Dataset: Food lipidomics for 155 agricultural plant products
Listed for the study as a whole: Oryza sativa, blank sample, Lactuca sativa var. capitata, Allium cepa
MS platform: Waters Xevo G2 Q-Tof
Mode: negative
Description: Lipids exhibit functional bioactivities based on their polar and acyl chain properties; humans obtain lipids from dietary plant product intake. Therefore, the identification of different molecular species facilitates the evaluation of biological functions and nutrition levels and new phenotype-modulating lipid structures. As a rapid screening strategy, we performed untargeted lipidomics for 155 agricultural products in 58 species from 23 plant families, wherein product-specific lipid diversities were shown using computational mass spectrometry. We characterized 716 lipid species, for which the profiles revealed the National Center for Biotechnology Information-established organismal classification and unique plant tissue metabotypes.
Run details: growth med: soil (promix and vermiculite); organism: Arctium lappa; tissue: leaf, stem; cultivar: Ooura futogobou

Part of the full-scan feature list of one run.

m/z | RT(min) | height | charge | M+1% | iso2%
1036.5815 | 5.53 | 1.5e2 | - | - | -
1007.5464 | 5.55 | 4.1e2 | - | - | -
1031.5652 | 5.55 | 3.3e2 | - | - | -
992.5550 | 5.55 | 2.8e2 | - | - | -
1005.5244 | 5.57 | 5.9e2 | 1 | 84 | -
988.5666 | 5.57 | 5.7e2 | - | - | -
991.5253 | 5.57 | 5.3e2 | - | - | -
1000.5584 | 5.57 | 2.7e2 | - | - | -
938.7210 | 5.58 | 4.2e2 | - | - | -
1071.3788 | 5.58 | 3.4e2 | 1 | 50 | 69
991.4934 | 5.59 | 5.0e2 | - | - | -
199.8051 | 5.59 | 2.8e2 | - | - | -
889.6710 | 5.59 | 2.6e2 | - | - | -
862.6589 | 5.60 | 4.5e2 | - | - | -
219.8497 | 5.60 | 2.7e2 | - | - | -
1022.5064 | 5.60 | 2.6e2 | - | - | -
1020.5554 | 5.61 | 2.2e2 | - | - | -
825.6150 | 5.62 | 6.5e2 | - | - | -
585.4878 | 5.62 | 4.2e2 | - | - | -
586.4865 | 5.62 | 4.2e2 | - | - | -
144.8813 | 5.62 | 3.0e2 | - | - | -
639.6176 | 5.62 | 2.2e2 | - | - | -
704.5934 | 5.62 | 1.9e2 | - | - | -
826.5651 | 5.62 | 1.6e2 | - | - | -
100.9344 | 5.62 | 5.9e2 | - | - | -
701.6108 | 5.62 | 4.9e2 | - | - | -
195.8136 | 5.62 | 2.7e2 | - | - | -
900.6598 | 5.62 | 1.9e2 | - | - | -
136.0481 | 5.62 | 1.8e2 | - | - | -
927.5013 | 5.63 | 4.3e2 | - | - | -
637.5941 | 5.64 | 4.1e2 | - | - | -
672.4805 | 5.64 | 3.0e2 | - | - | -
624.4860 | 5.64 | 6.3e2 | - | - | -
721.4742 | 5.64 | 2.1e2 | - | - | -
322.7139 | 5.64 | 1.9e2 | - | - | -
676.5806 | 5.65 | 3.6e2 | - | - | -
874.6154 | 5.65 | 3.4e2 | - | - | -
899.6391 | 5.65 | 2.7e2 | - | - | -
515.4495 | 5.65 | 5.0e2 | - | - | -
770.6440 | 5.65 | 3.6e2 | - | - | -
